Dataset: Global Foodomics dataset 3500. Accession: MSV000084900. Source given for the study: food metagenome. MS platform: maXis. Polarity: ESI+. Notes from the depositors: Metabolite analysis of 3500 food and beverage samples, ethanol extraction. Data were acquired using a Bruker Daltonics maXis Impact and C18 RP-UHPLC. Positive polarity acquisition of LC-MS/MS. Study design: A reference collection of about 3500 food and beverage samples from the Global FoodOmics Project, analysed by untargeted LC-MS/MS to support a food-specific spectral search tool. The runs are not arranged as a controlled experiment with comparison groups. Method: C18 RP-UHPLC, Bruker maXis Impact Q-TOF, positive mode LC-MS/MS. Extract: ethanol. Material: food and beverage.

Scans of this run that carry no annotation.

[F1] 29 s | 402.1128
112.050 ... 1.00
113.052 ... 0.04
120.080 ... 0.07
129.017 ... 0.12
138.028 ... 0.05
139.002 ... 0.15
157.011 ... 0.06
222.048 ... 0.07
226.046 ... 0.04
240.061 ... 0.05
250.046 ... 0.08
268.056 ... 0.15
286.067 ... 0.57
287.069 ... 0.09

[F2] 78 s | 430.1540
216.089 ... 0.13
217.091 ... 0.05
276.107 ... 0.14
306.171 ... 0.17
307.175 ... 0.04
370.131 ... 0.90
371.136 ... 0.29
372.141 ... 0.06
430.155 ... 1.00

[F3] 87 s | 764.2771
622.028 ... 0.02
644.010 ... 0.03
761.267 ... 0.04
761.772 ... 0.04
762.264 ... 0.03
764.277 ... 1.00

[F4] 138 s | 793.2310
294.021 ... 0.01
405.101 ... 0.02
430.039 ... 0.01
733.207 ... 0.01
772.247 ... 0.01
773.250 ... 0.02
779.188 ... 0.01
789.724 ... 0.01
790.075 ... 0.01
790.223 ... 0.12
790.722 ... 0.08
791.232 ... 0.10
791.730 ... 0.02
793.231 ... 1.00

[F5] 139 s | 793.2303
402.048 ... 0.01
405.098 ... 0.02
763.222 ... 0.01
772.250 ... 0.01
773.252 ... 0.02
775.206 ... 0.01
779.184 ... 0.02
780.183 ... 0.01
789.716 ... 0.01
790.221 ... 0.14
790.724 ... 0.13
791.230 ... 0.11
791.727 ... 0.03
793.229 ... 1.00

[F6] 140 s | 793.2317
405.102 ... 0.02
677.161 ... 0.01
771.249 ... 0.01
772.249 ... 0.01
773.251 ... 0.01
775.216 ... 0.01
779.185 ... 0.01
780.182 ... 0.01
789.722 ... 0.01
790.222 ... 0.15
790.724 ... 0.14
791.232 ... 0.11
791.726 ... 0.03
793.231 ... 1.00

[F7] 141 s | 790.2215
398.088 ... 0.08
405.100 ... 0.08
414.103 ... 0.04
455.114 ... 0.07
581.150 ... 0.04
599.162 ... 0.12
743.258 ... 0.05
753.241 ... 0.10
754.241 ... 0.06
771.248 ... 1.00
772.250 ... 0.35
773.256 ... 0.09
779.186 ... 0.06
790.221 ... 0.81

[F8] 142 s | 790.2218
398.098 ... 0.08
405.099 ... 0.13
455.111 ... 0.06
542.139 ... 0.07
599.158 ... 0.11
743.262 ... 0.08
753.236 ... 0.13
754.244 ... 0.05
763.222 ... 0.06
771.247 ... 0.95
772.250 ... 0.41
773.252 ... 0.15
775.722 ... 0.05
790.223 ... 1.00

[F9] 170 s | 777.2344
251.074 ... 0.01
305.121 ... 0.01
397.103 ... 0.01
477.075 ... 0.01
556.110 ... 0.01
661.159 ... 0.01
717.215 ... 0.01
756.255 ... 0.01
757.255 ... 0.01
773.726 ... 0.01
774.225 ... 0.06
774.727 ... 0.06
775.237 ... 0.11
777.236 ... 1.00

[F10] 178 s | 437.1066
108.045 ... 0.14
124.085 ... 0.33
156.010 ... 0.35
186.032 ... 0.41
204.044 ... 0.33
279.091 ... 0.81
280.092 ... 0.17
317.036 ... 0.54
318.039 ... 0.11
335.049 ... 1.00
336.053 ... 0.13
353.059 ... 0.56
371.069 ... 0.65
372.070 ... 0.16

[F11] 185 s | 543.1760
274.036 ... 0.06
301.073 ... 0.05
337.100 ... 0.08
397.118 ... 1.00
398.124 ... 0.21
399.127 ... 0.13

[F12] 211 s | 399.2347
363.214 ... 0.04
381.223 ... 0.10
399.236 ... 1.00

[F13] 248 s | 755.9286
70.066 ... 0.06
183.148 ... 0.42
211.144 ... 0.87
212.147 ... 0.13
213.155 ... 0.06
310.213 ... 1.00
311.217 ... 0.16
381.291 ... 0.12
409.282 ... 0.42
410.281 ... 0.09
551.789 ... 0.07
597.332 ... 0.07
721.372 ... 0.05
755.930 ... 0.50

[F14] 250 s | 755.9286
155.081 ... 0.06
183.149 ... 0.46
211.143 ... 0.99
212.146 ... 0.10
213.157 ... 0.07
310.212 ... 1.00
311.215 ... 0.21
381.283 ... 0.13
382.291 ... 0.08
409.281 ... 0.31
410.284 ... 0.10
552.290 ... 0.07
597.337 ... 0.08
755.927 ... 0.31

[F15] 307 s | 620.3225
289.941 ... 0.06
331.955 ... 0.11
351.959 ... 0.08
353.954 ... 0.05
393.971 ... 0.23
413.977 ... 0.13
415.973 ... 0.14
455.988 ... 0.19
457.981 ... 0.08
475.993 ... 0.21
477.989 ... 0.40
540.006 ... 1.00
541.009 ... 0.11
558.016 ... 0.38

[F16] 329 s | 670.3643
440.214 ... 0.21
569.300 ... 0.09
670.364 ... 1.00

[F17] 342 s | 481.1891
124.085 ... 0.96
125.089 ... 0.08
130.065 ... 0.06
206.097 ... 0.07
207.106 ... 0.04
208.111 ... 0.15
238.080 ... 0.03
238.130 ... 0.04
239.093 ... 1.00
240.097 ... 0.24
304.227 ... 0.06
393.140 ... 0.11
394.140 ... 0.06
481.187 ... 0.05

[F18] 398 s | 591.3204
124.086 ... 0.06
186.025 ... 0.04
190.158 ... 0.08
204.043 ... 0.04
206.153 ... 0.03
270.115 ... 1.00
271.118 ... 0.17
272.113 ... 0.04
375.185 ... 0.14
376.188 ... 0.03

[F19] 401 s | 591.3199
124.088 ... 0.05
190.163 ... 0.04
204.049 ... 0.06
270.115 ... 1.00
271.120 ... 0.14
272.109 ... 0.05
282.281 ... 0.05
335.215 ... 0.16
375.185 ... 0.11

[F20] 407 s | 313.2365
88.077 ... 0.25
102.090 ... 0.17
106.086 ... 0.63
187.110 ... 0.08
272.294 ... 0.19
298.310 ... 1.00
299.311 ... 0.07

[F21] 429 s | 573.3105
124.085 ... 0.18
186.033 ... 0.08
204.045 ... 0.08
244.169 ... 0.08
262.144 ... 0.13
337.273 ... 0.17
368.259 ... 0.08
370.277 ... 0.12
386.268 ... 0.70
387.273 ... 0.22
402.265 ... 0.59
403.262 ... 0.09
450.232 ... 1.00
451.235 ... 0.24

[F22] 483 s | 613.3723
433.307 ... 0.08
595.355 ... 0.05
613.370 ... 1.00

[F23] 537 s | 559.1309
223.064 ... 0.13
225.041 ... 0.07
225.064 ... 0.05
226.039 ... 0.06
299.064 ... 0.08
301.055 ... 0.06
302.059 ... 0.05
355.065 ... 0.04
356.069 ... 0.04
357.063 ... 0.13
358.067 ... 0.08
373.094 ... 0.06
378.326 ... 0.07
559.132 ... 1.00

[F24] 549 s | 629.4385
335.224 ... 0.02
627.427 ... 0.08
629.438 ... 1.00

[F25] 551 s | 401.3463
125.000 ... 0.10
184.074 ... 1.00
185.076 ... 0.07
264.268 ... 0.68
265.271 ... 0.22
278.281 ... 0.04
354.373 ... 0.04

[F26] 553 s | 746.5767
184.073 ... 0.43
259.242 ... 0.47
272.257 ... 0.35
276.268 ... 1.00
277.260 ... 0.25
294.278 ... 0.22
368.316 ... 0.12
530.495 ... 0.57
531.495 ... 0.18
532.506 ... 0.09
548.505 ... 0.86
549.509 ... 0.28
603.536 ... 0.08
710.560 ... 0.16

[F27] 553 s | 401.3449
86.097 ... 0.05
125.001 ... 0.13
166.062 ... 0.04
184.073 ... 1.00
185.075 ... 0.05
264.267 ... 0.66
265.272 ... 0.10
278.278 ... 0.05

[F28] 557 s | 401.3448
86.097 ... 0.04
125.000 ... 0.11
184.072 ... 1.00
185.073 ... 0.04
264.267 ... 0.72
265.270 ... 0.16
278.282 ... 0.03
311.291 ... 0.04
354.372 ... 0.05

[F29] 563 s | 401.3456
86.096 ... 0.02
98.984 ... 0.03
104.107 ... 0.04
124.999 ... 0.13
184.073 ... 1.00
185.077 ... 0.08
264.269 ... 0.67
265.271 ... 0.13
354.371 ... 0.05

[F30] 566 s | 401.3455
86.095 ... 0.03
125.000 ... 0.13
166.060 ... 0.03
184.073 ... 1.00
185.076 ... 0.07
264.268 ... 0.69
265.273 ... 0.11
266.274 ... 0.02
278.286 ... 0.02
354.372 ... 0.04

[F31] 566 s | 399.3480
86.095 ... 0.05
125.000 ... 0.12
184.073 ... 1.00
185.075 ... 0.07
264.269 ... 0.74
265.273 ... 0.10

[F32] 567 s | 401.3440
86.095 ... 0.07
124.999 ... 0.14
184.073 ... 1.00
185.075 ... 0.07
250.260 ... 0.03
264.268 ... 0.64
265.272 ... 0.18
354.371 ... 0.03
401.339 ... 0.03

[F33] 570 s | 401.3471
86.097 ... 0.06
124.997 ... 0.10
184.073 ... 1.00
185.076 ... 0.06
264.268 ... 0.79
265.270 ... 0.13
278.281 ... 0.04
354.374 ... 0.04

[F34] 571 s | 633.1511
223.064 ... 0.08
225.060 ... 0.08
281.046 ... 0.05
283.048 ... 0.04
286.011 ... 0.05
287.006 ... 0.05
299.063 ... 0.04
301.057 ... 0.08
355.070 ... 0.10
356.071 ... 0.11
357.069 ... 0.22
358.072 ... 0.07
361.023 ... 0.05
633.149 ... 1.00

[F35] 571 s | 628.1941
223.064 ... 0.71
224.065 ... 0.15
225.042 ... 0.33
266.998 ... 0.24
281.048 ... 0.30
285.009 ... 0.39
299.062 ... 0.41
300.060 ... 0.17
355.071 ... 1.00
356.071 ... 0.49
357.066 ... 0.25
359.026 ... 0.28
371.101 ... 0.27
429.091 ... 0.12

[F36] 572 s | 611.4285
223.063 ... 0.07
285.006 ... 0.03
317.205 ... 0.06
355.069 ... 0.11
356.068 ... 0.04
357.067 ... 0.02
359.029 ... 0.03
371.101 ... 0.02
611.427 ... 1.00

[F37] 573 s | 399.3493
109.100 ... 0.03
125.001 ... 0.11
184.072 ... 1.00
185.077 ... 0.05
264.267 ... 0.66
265.269 ... 0.16

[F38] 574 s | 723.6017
723.482 ... 0.01
723.601 ... 1.00

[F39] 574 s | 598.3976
598.399 ... 1.00

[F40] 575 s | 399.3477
96.081 ... 0.03
125.001 ... 0.14
184.072 ... 1.00
185.076 ... 0.06
264.268 ... 0.78
265.271 ... 0.11

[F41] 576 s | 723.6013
184.071 ... 0.02
721.479 ... 0.01
723.599 ... 1.00

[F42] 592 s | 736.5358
184.072 ... 0.02
599.504 ... 0.02
733.548 ... 0.01
736.535 ... 1.00

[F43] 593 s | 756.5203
184.039 ... 0.06
184.072 ... 1.00
185.076 ... 0.06
263.238 ... 0.07
361.272 ... 0.05
379.283 ... 0.45
380.285 ... 0.10
451.341 ... 0.07
575.500 ... 0.08
615.500 ... 0.13
616.493 ... 0.06

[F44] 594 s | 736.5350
184.073 ... 0.04
465.316 ... 0.01
599.501 ... 0.03
717.442 ... 0.02
736.535 ... 1.00

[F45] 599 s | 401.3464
82.066 ... 0.03
86.096 ... 0.03
124.999 ... 0.12
184.073 ... 1.00
185.075 ... 0.05
264.268 ... 0.70
265.270 ... 0.12
354.376 ... 0.03

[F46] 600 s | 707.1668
223.063 ... 0.05
225.060 ... 0.07
287.012 ... 0.03
301.059 ... 0.06
355.068 ... 0.10
356.070 ... 0.05
357.068 ... 0.11
358.071 ... 0.05
359.027 ... 0.04
361.032 ... 0.04
371.104 ... 0.04
373.096 ... 0.04
571.473 ... 0.28
707.168 ... 1.00

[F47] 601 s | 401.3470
86.097 ... 0.05
98.983 ... 0.03
125.000 ... 0.10
166.064 ... 0.03
184.073 ... 1.00
185.077 ... 0.07
250.252 ... 0.04
264.268 ... 0.70
265.272 ... 0.16
266.281 ... 0.03
354.376 ... 0.03

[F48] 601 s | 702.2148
223.063 ... 0.38
225.046 ... 0.10
281.052 ... 0.16
285.010 ... 0.25
299.062 ... 0.29
300.062 ... 0.12
341.018 ... 0.12
355.069 ... 1.00
356.070 ... 0.31
357.067 ... 0.15
359.030 ... 0.20
360.026 ... 0.09
371.100 ... 0.16
429.090 ... 0.14

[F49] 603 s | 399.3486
86.096 ... 0.11
124.999 ... 0.16
184.073 ... 1.00
185.074 ... 0.05
250.252 ... 0.03
264.267 ... 0.67
265.269 ... 0.13

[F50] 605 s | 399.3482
86.098 ... 0.05
124.997 ... 0.09
184.072 ... 1.00
185.075 ... 0.04
250.252 ... 0.03
264.268 ... 0.69
265.271 ... 0.10

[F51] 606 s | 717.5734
254.249 ... 0.06
264.268 ... 0.13
272.253 ... 0.07
282.280 ... 0.29
283.281 ... 0.08
518.495 ... 0.09
536.503 ... 1.00
537.507 ... 0.35
538.515 ... 0.12
554.516 ... 0.30
555.517 ... 0.09
571.470 ... 0.06
573.491 ... 0.11
575.503 ... 0.13

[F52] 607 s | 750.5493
750.550 ... 1.00

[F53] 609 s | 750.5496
184.072 ... 0.03
496.322 ... 0.01
750.550 ... 1.00

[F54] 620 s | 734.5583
95.087 ... 0.01
109.100 ... 0.01
121.099 ... 0.01
135.116 ... 0.01
261.221 ... 0.02
263.238 ... 0.02
277.281 ... 0.01
304.268 ... 0.02
335.257 ... 0.02
337.270 ... 0.03
551.512 ... 0.02
597.489 ... 0.55
598.492 ... 0.11
734.555 ... 1.00

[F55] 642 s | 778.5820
184.073 ... 0.01
496.323 ... 0.01
778.581 ... 1.00

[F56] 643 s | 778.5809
184.072 ... 0.01
778.581 ... 1.00

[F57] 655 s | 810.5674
114.091 ... 0.17
123.116 ... 0.02
184.072 ... 0.04
212.067 ... 0.03
263.238 ... 0.06
337.270 ... 0.02
599.504 ... 1.00
600.506 ... 0.42
601.510 ... 0.11

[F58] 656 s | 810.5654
95.085 ... 0.02
109.101 ... 0.02
114.091 ... 0.17
123.117 ... 0.03
184.072 ... 0.03
212.068 ... 0.03
263.237 ... 0.07
337.271 ... 0.02
599.504 ... 1.00
600.507 ... 0.44
601.511 ... 0.08
810.569 ... 0.02

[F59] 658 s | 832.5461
120.966 ... 0.06
136.072 ... 0.11
216.039 ... 0.06
234.049 ... 1.00
235.054 ... 0.05
439.221 ... 0.05
457.233 ... 0.04
599.501 ... 0.10
600.505 ... 0.09
621.483 ... 0.22
622.490 ... 0.08
719.465 ... 0.15
720.463 ... 0.08
832.546 ... 0.31

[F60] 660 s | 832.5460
120.969 ... 0.03
136.073 ... 0.11
234.050 ... 1.00
235.053 ... 0.14
439.218 ... 0.05
599.506 ... 0.15
600.510 ... 0.05
621.489 ... 0.24
622.487 ... 0.04
719.460 ... 0.16
720.465 ... 0.11
721.467 ... 0.03
832.545 ... 0.29

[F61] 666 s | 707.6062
705.591 ... 0.10
707.607 ... 1.00

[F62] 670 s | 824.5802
95.086 ... 0.03
128.106 ... 0.11
149.133 ... 0.03
168.040 ... 0.11
175.146 ... 0.02
226.083 ... 0.12
263.238 ... 0.06
599.503 ... 1.00
600.508 ... 0.43
601.509 ... 0.08
602.517 ... 0.03
640.605 ... 0.03
764.594 ... 0.04
824.585 ... 0.04

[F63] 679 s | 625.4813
331.952 ... 0.02
393.971 ... 0.04
413.974 ... 0.04
415.971 ... 0.02
475.992 ... 0.05
477.986 ... 0.07
540.004 ... 0.12
541.011 ... 0.03
558.016 ... 0.05
622.029 ... 1.00
623.031 ... 0.30
625.479 ... 0.13

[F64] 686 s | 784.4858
167.979 ... 0.06
184.048 ... 0.12
185.989 ... 0.03
187.035 ... 0.02
325.210 ... 0.09
326.215 ... 0.02
439.221 ... 0.07
461.206 ... 0.02
482.264 ... 0.03
504.245 ... 0.08
505.246 ... 0.02
599.512 ... 0.03
782.543 ... 0.03
784.488 ... 1.00

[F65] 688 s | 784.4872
167.979 ... 0.07
184.048 ... 0.15
185.992 ... 0.03
187.035 ... 0.02
325.209 ... 0.08
439.220 ... 0.09
440.227 ... 0.02
461.205 ... 0.02
482.258 ... 0.02
504.246 ... 0.09
505.253 ... 0.02
599.501 ... 0.04
782.540 ... 0.02
784.485 ... 1.00

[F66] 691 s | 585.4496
283.267 ... 0.04
529.393 ... 0.05
585.447 ... 1.00

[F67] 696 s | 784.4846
167.021 ... 0.09
184.047 ... 1.00
185.050 ... 0.07
185.984 ... 0.03
325.212 ... 0.06
439.225 ... 0.07
504.241 ... 0.09
505.248 ... 0.03
599.501 ... 0.23
600.511 ... 0.07
782.549 ... 0.09
784.487 ... 0.92

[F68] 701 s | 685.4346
683.422 ... 0.05
685.432 ... 1.00

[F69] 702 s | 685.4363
685.437 ... 1.00

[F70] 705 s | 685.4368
685.436 ... 1.00

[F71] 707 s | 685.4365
685.436 ... 1.00

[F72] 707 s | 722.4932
495.266 ... 0.07
496.270 ... 0.03
551.329 ... 0.09
552.332 ... 0.04
607.390 ... 0.10
608.395 ... 0.04
663.455 ... 0.08
664.455 ... 0.04
685.436 ... 1.00
686.439 ... 0.27

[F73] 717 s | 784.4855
167.979 ... 0.08
184.048 ... 0.23
185.047 ... 0.02
185.989 ... 0.04
325.211 ... 0.08
439.222 ... 0.11
440.223 ... 0.02
461.201 ... 0.02
482.262 ... 0.02
504.245 ... 0.09
505.247 ... 0.03
599.503 ... 0.04
782.549 ... 0.02
784.488 ... 1.00

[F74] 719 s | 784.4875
124.084 ... 0.02
167.021 ... 0.02
167.979 ... 0.05
184.047 ... 0.19
185.990 ... 0.04
325.210 ... 0.07
439.221 ... 0.07
440.227 ... 0.02
461.204 ... 0.02
482.268 ... 0.02
504.243 ... 0.10
599.509 ... 0.04
782.548 ... 0.02
784.487 ... 1.00

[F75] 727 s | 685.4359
615.496 ... 0.35
616.499 ... 0.15
685.437 ... 1.00

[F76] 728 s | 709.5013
339.286 ... 0.06
641.511 ... 1.00
642.517 ... 0.43
643.522 ... 0.12
706.557 ... 0.04
707.159 ... 0.04
707.463 ... 0.05

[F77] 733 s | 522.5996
270.278 ... 0.19
283.262 ... 0.19
522.600 ... 1.00

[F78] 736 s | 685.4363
685.435 ... 1.00
685.536 ... 0.03

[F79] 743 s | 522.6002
270.277 ... 0.33
283.262 ... 0.31
520.339 ... 0.04
522.597 ... 1.00

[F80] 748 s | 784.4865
167.978 ... 0.06
184.047 ... 0.13
185.992 ... 0.04
325.208 ... 0.06
439.223 ... 0.11
440.226 ... 0.02
482.262 ... 0.01
504.249 ... 0.07
505.251 ... 0.04
599.505 ... 0.04
600.502 ... 0.02
741.455 ... 0.01
782.543 ... 0.02
784.488 ... 1.00

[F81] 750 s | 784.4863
124.936 ... 0.01
167.980 ... 0.07
184.048 ... 0.15
185.990 ... 0.04
325.211 ... 0.08
439.222 ... 0.07
440.225 ... 0.03
504.248 ... 0.10
505.249 ... 0.03
599.500 ... 0.05
600.503 ... 0.02
741.444 ... 0.02
782.542 ... 0.02
784.488 ... 1.00

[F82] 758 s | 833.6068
173.990 ... 0.01
216.000 ... 0.02
833.606 ... 1.00

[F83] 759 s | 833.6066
215.998 ... 0.02
833.606 ... 1.00

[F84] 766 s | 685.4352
617.510 ... 0.16
618.526 ... 0.06
619.516 ... 0.04
683.450 ... 0.05
685.437 ... 1.00

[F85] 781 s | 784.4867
167.981 ... 0.05
184.047 ... 0.08
185.991 ... 0.04
325.208 ... 0.08
439.223 ... 0.10
461.207 ... 0.03
482.269 ... 0.02
504.245 ... 0.08
505.249 ... 0.03
599.503 ... 0.08
600.509 ... 0.03
741.441 ... 0.02
782.548 ... 0.02
784.487 ... 1.00

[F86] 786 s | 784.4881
167.020 ... 0.03
167.978 ... 0.04
184.047 ... 0.49
263.236 ... 0.05
325.210 ... 0.06
337.274 ... 0.03
350.269 ... 0.03
439.223 ... 0.07
504.245 ... 0.08
599.503 ... 0.46
600.507 ... 0.22
601.510 ... 0.04
782.547 ... 0.05
784.486 ... 1.00

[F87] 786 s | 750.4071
709.380 ... 1.00
710.384 ... 0.53
711.378 ... 0.47
712.379 ... 0.15

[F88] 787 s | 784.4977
95.085 ... 0.03
167.021 ... 0.04
184.047 ... 0.60
263.236 ... 0.11
337.272 ... 0.09
350.269 ... 0.07
439.221 ... 0.06
504.247 ... 0.04
575.505 ... 0.03
599.504 ... 1.00
600.507 ... 0.47
601.512 ... 0.09
782.546 ... 0.06
784.488 ... 0.52

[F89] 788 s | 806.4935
120.966 ... 0.10
184.073 ... 0.26
185.074 ... 0.04
206.030 ... 0.04
207.997 ... 1.00
209.000 ... 0.04
599.503 ... 0.30
600.506 ... 0.15
621.487 ... 0.23
622.488 ... 0.09
719.464 ... 0.10
720.463 ... 0.06
804.525 ... 0.10
806.493 ... 0.22
